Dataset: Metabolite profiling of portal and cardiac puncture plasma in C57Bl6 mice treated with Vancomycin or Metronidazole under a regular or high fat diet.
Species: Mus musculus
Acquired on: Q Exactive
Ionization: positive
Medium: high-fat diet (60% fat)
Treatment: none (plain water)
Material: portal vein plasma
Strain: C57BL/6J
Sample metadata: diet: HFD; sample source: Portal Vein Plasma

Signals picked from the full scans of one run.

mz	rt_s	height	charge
250.986	65	1.3e6	1
369.349	66	1.5e6	1
282.008	66	1.9e5	1
144.981	66	4.3e5	-
146.980	66	2.7e5	-
256.174	68	3.8e5	-
300.199	69	3.8e5	-
241.002	71	6.9e5	-
144.981	71	2.8e5	-
146.980	71	1.8e5	-
79.021	72	6.4e5	-
130.060	74	5.1e5	1
130.060	75	5.2e5	1
195.122	76	2.5e6	1
163.132	76	8.3e5	-
171.148	77	5.8e5	-
86.096	77	4.2e5	1
296.043	78	5.1e5	1
173.078	78	2.3e5	1
189.061	78	1.7e5	-
130.060	78	5.8e5	-
85.039	79	2.7e5	-
79.021	80	6.9e5	-
114.986	80	4.6e5	-
217.103	80	3.1e5	1
100.075	81	2.2e5	-
239.147	81	9.2e5	-
74.096	82	9.6e5	-
140.106	82	2.5e5	-
171.148	82	5.1e5	-
130.060	82	4.0e5	-
74.096	83	9.2e5	-
508.789	83	4.5e5	-
188.957	83	2.7e5	1
504.793	83	2.4e5	-
114.091	83	2.2e5	-
312.885	84	8.8e5	-
409.838	84	2.6e5	-
411.836	84	1.7e5	-
605.740	84	1.7e5	-
407.840	84	1.7e5	-
506.791	84	4.9e5	-
314.883	84	2.7e5	-
510.787	84	2.4e5	-
310.888	84	9.1e5	-
114.986	84	8.2e5	-
116.984	84	8.0e5	-
308.890	84	3.3e5	-
213.936	84	1.8e5	-
114.986	88	4.9e5	-
74.096	89	6.6e5	-
76.732	89	3.0e5	-
76.732	89	2.1e5	-
367.333	90	5.6e5	-
295.225	90	3.6e5	1
161.132	90	4.2e5	1
175.147	90	3.2e5	-
243.209	90	2.9e5	-
76.845	90	1.8e5	-
673.586	90	1.7e5	1
688.597	91	3.3e5	1
319.225	91	2.2e5	1
149.132	91	2.0e5	-
219.209	91	1.7e5	-
532.437	91	1.2e6	1
76.733	91	3.6e5	-
147.116	91	2.6e5	1
663.568	91	1.8e5	1
776.223	91	4.1e5	1
684.197	92	2.4e5	1
610.179	92	4.9e5	1
144.981	92	4.4e5	-
146.980	92	2.4e5	-
700.228	92	1.9e5	-
536.163	92	1.0e6	1
515.410	92	4.6e5	-
703.207	92	4.8e5	1
708.505	92	3.4e5	1
684.549	92	2.8e5	1
660.552	92	2.7e5	1
626.210	92	2.0e5	1
544.454	92	1.9e5	1
636.551	93	7.4e5	1
702.206	93	6.6e5	-
219.173	93	5.7e5	1
680.474	93	2.0e6	1
628.189	93	1.0e6	1
666.614	93	8.6e5	1
638.332	93	6.3e5	1
658.536	93	5.0e5	1
74.096	93	5.0e5	-
634.536	93	5.0e5	1
621.305	93	4.3e5	1
638.567	93	4.1e5	1
682.533	93	3.4e5	-
610.535	93	2.2e5	1
662.567	93	2.2e5	-
516.424	93	2.9e5	1
339.287	93	2.0e5	-
337.271	93	1.8e5	1
371.098	94	1.2e6	1
554.172	94	8.9e5	1
223.062	94	5.2e5	-
423.344	94	3.8e5	-
682.357	94	3.8e5	1
283.173	94	2.0e5	-
447.344	94	1.8e6	1
637.300	94	1.6e6	1
391.281	94	1.1e6	1
419.313	94	8.3e5	1
371.313	94	3.3e5	1
532.275	94	1.9e5	-
549.301	94	1.8e5	-
445.117	95	2.7e5	1
432.379	95	2.1e5	-
297.080	95	3.4e5	-
480.154	95	1.9e5	1
363.250	96	7.4e5	1
531.271	96	5.4e5	-
202.016	96	5.1e5	-
377.226	96	4.6e5	1
548.298	96	4.4e5	-
463.128	96	3.8e5	1
248.021	96	2.9e5	-
393.203	96	2.8e5	1
488.392	96	2.4e5	-
447.380	96	2.3e5	1
473.315	96	2.2e5	1
190.070	96	1.8e5	-
403.230	96	3.9e5	1
788.280	96	1.8e5	-
427.354	96	1.7e5	1
279.230	96	4.6e5	-
475.376	96	4.5e5	-
745.510	96	4.3e5	-
461.396	96	2.9e5	1
405.370	96	2.8e5	1
172.114	96	1.2e6	1
420.329	96	7.1e5	1
460.360	96	6.2e5	-
558.396	96	5.8e5	1
544.382	96	3.9e5	1
746.498	96	3.2e5	1
431.350	96	2.7e5	1
477.391	96	2.0e5	-
407.349	96	1.9e5	1
572.412	96	1.8e5	1
443.334	96	1.7e5	-
446.345	97	4.4e5	-
474.376	97	3.5e5	-
353.118	97	2.7e5	-
546.398	97	2.0e5	-
518.402	97	1.9e5	-
415.303	97	1.9e6	1
222.096	97	1.7e5	-
530.366	97	2.4e6	1
432.329	97	2.2e6	1
149.023	97	9.0e5	1
437.284	97	2.1e5	-
279.157	97	8.6e5	1
556.271	97	7.1e5	1
413.287	97	5.6e5	1
204.086	97	4.8e5	-
150.054	97	4.7e5	-
337.141	97	4.4e5	-
532.381	97	4.2e5	-
397.292	97	4.0e5	1
668.250	97	3.7e5	1
732.483	97	3.4e5	-
251.045	97	3.3e5	-
205.085	97	3.1e5	-
723.423	97	3.0e5	1
431.317	97	2.9e5	-
313.141	97	2.5e5	-
467.224	97	2.3e5	-
345.254	97	2.2e5	-
519.369	97	2.1e5	-
458.344	97	1.7e5	-
418.313	98	4.9e5	-
512.283	98	4.4e5	1
489.208	98	2.8e5	1
695.391	98	2.5e5	-
289.235	98	2.0e5	-
395.204	98	1.9e5	-
172.169	98	1.9e5	-
385.329	98	1.9e5	-
506.236	98	1.6e6	1
163.074	98	2.0e6	1
182.080	98	1.1e6	1
430.313	98	9.1e5	-
343.151	98	7.8e5	1
321.164	98	6.6e5	1
790.524	98	3.9e5	1
360.178	98	3.3e5	-
269.098	98	3.0e5	-
416.297	98	2.5e5	-
504.278	98	2.3e5	-
690.436	99	2.6e6	1
531.405	99	2.2e6	1
776.508	99	1.5e6	1
404.298	99	1.2e6	1
445.365	99	9.5e5	-
704.452	99	9.0e5	1
518.366	99	8.4e5	-
299.256	99	7.3e5	1
390.282	99	7.2e5	-
227.199	99	7.1e5	1
373.256	99	6.2e5	1
164.033	99	5.6e5	-
199.168	99	5.5e5	1
387.271	99	5.3e5	-
330.261	99	4.4e5	1
281.245	99	4.1e5	-
402.281	99	4.1e5	1
116.052	99	4.0e5	-
401.287	99	3.4e5	-
618.416	99	2.8e5	1
461.361	99	2.7e5	-
171.137	99	2.5e5	-
353.136	99	2.3e5	-
501.339	99	2.2e5	-
316.246	99	1.8e5	-
459.381	99	1.8e5	-
385.256	99	1.8e5	-
676.420	99	1.5e6	1
443.309	99	5.7e5	1
376.267	99	5.2e5	1
359.240	99	4.5e5	-
590.386	99	4.2e5	1
442.168	99	4.0e5	-
604.402	99	3.8e5	1
576.372	99	3.6e5	1
578.256	99	3.4e5	1
297.240	99	3.2e5	1
762.492	99	2.7e5	1
748.477	99	2.7e5	1
269.246	99	2.5e5	-
414.225	99	2.4e5	1
446.236	99	1.8e5	-
399.271	99	1.7e5	-
662.406	99	1.7e6	1
446.308	99	1.4e6	1
264.052	99	4.1e5	-
429.282	99	2.7e5	-
460.322	99	2.1e5	-
347.222	99	2.0e5	-
734.270	99	1.9e5	1
504.350	99	1.0e6	1
223.168	99	7.8e5	-
487.324	99	4.5e5	-
184.096	99	3.7e5	-
590.422	99	3.4e5	1
225.183	99	2.8e5	-
521.417	99	2.2e5	-
319.224	99	2.2e5	-
149.059	99	2.0e5	-
364.249	99	1.7e5	-
681.376	99	1.7e5	-
207.173	99	1.7e5	-
648.390	100	8.5e5	1
303.229	100	5.5e5	1
495.290	100	3.0e5	-
474.339	100	2.6e5	1
251.199	100	2.2e5	-
250.036	100	2.0e5	-
455.297	100	5.4e5	1
460.296	100	4.6e5	-
165.090	100	4.2e5	-
562.356	100	2.7e5	1
604.437	100	2.5e5	1
446.368	100	2.4e5	-
667.361	100	2.2e5	-
473.308	100	2.3e6	1
666.613	100	9.5e5	1
634.375	100	7.8e5	1
692.619	100	7.4e5	-
559.380	100	4.1e5	1
383.328	100	3.0e5	-
463.375	100	2.3e5	-
250.986	100	2.0e5	-
385.344	100	4.2e5	-
481.274	100	2.7e5	-
567.346	100	2.2e5	-
257.225	100	2.2e5	-
503.337	100	1.7e5	-
86.096	101	6.6e5	-
161.132	101	6.2e5	-
135.116	101	4.6e5	-
175.147	101	3.5e5	-
243.209	101	3.4e5	-
147.116	101	3.2e5	-
285.092	101	2.9e5	-
527.354	101	2.3e5	-
219.209	101	2.3e5	-
483.233	101	2.3e5	-
205.194	101	2.1e5	-
189.163	101	1.9e5	-
217.194	101	1.8e5	-
441.282	101	6.1e5	1
545.365	101	5.1e5	-
383.364	101	3.6e5	-
413.214	101	3.4e5	-
92.335	101	2.0e5	-
562.391	101	2.0e6	1
373.271	101	1.1e6	1
223.987	101	7.0e5	-
620.359	101	5.0e5	1
121.100	101	3.1e5	-
546.361	101	3.1e5	-
634.447	101	2.7e5	1
81.069	101	2.5e5	-
149.132	101	2.5e5	-
203.178	101	1.7e5	-
467.259	102	2.5e6	1
391.282	102	1.8e6	1
502.241	102	8.0e5	1
418.276	102	4.1e5	-
516.350	102	3.8e5	-
614.239	102	2.7e5	-
432.266	102	1.3e6	-
274.199	102	6.4e5	-
502.334	102	6.3e5	-
539.316	102	5.8e5	-
453.243	102	5.0e5	1
606.344	102	3.4e5	-
404.224	102	3.3e5	-
379.212	102	3.0e5	-
355.261	102	2.9e5	1
432.292	102	2.7e5	-
502.262	102	2.2e5	-
335.234	102	2.0e5	-
413.250	102	1.8e6	1
396.239	102	1.4e6	1
499.323	102	1.2e6	-
592.328	102	1.9e5	-
180.101	102	1.8e5	-
569.305	102	3.0e5	-
678.400	102	2.8e5	-
522.235	102	2.5e5	-
219.194	102	2.5e5	-
317.193	103	2.2e6	1
334.220	103	1.8e6	1
345.225	103	8.0e5	-
320.204	103	5.7e5	-
404.260	103	3.5e5	-
441.245	103	3.3e5	-
449.146	103	3.1e5	-
325.250	103	3.0e5	-
611.498	103	2.5e5	-
453.280	103	2.2e5	-
515.345	103	2.0e5	-
517.334	103	1.8e6	1
439.228	103	1.2e6	1
362.251	103	6.1e5	-
331.209	103	5.8e5	-
500.327	103	3.7e5	-
315.132	103	3.6e5	-
435.311	103	3.3e5	-
449.327	103	3.0e5	-
409.328	103	2.0e5	-
501.303	103	1.9e5	-
277.126	103	1.2e6	1
671.266	103	1.2e6	1
646.535	103	9.5e5	1
418.173	103	5.3e5	-
157.049	103	2.6e5	-
141.000	103	2.6e5	-
476.355	103	2.3e5	-
540.319	103	1.8e5	-
474.303	103	2.6e6	1
458.271	103	1.8e6	1
465.243	103	1.6e6	1
511.285	103	1.6e6	1
451.227	103	7.3e5	1
425.212	103	6.1e5	-
541.274	103	5.4e5	-
650.639	103	4.3e5	1
630.613	103	4.1e5	1
390.245	103	3.3e5	-
303.178	103	3.2e5	-
203.090	103	3.1e5	-
345.261	103	3.0e5	-
478.202	103	2.8e5	-
439.264	103	2.6e5	-
101.059	103	2.6e5	-
478.231	103	2.5e5	-
481.217	103	2.4e5	-
483.292	103	2.0e5	-
385.219	104	1.9e6	1
306.189	104	1.0e6	-
448.323	104	1.0e6	-
430.241	104	8.3e5	-
313.235	104	6.6e5	1
348.235	104	4.6e5	-
294.152	104	3.0e5	-
636.623	104	2.8e5	-
606.417	104	2.3e5	-
243.194	104	2.1e5	-
479.259	104	2.1e5	-
487.287	104	2.0e5	-
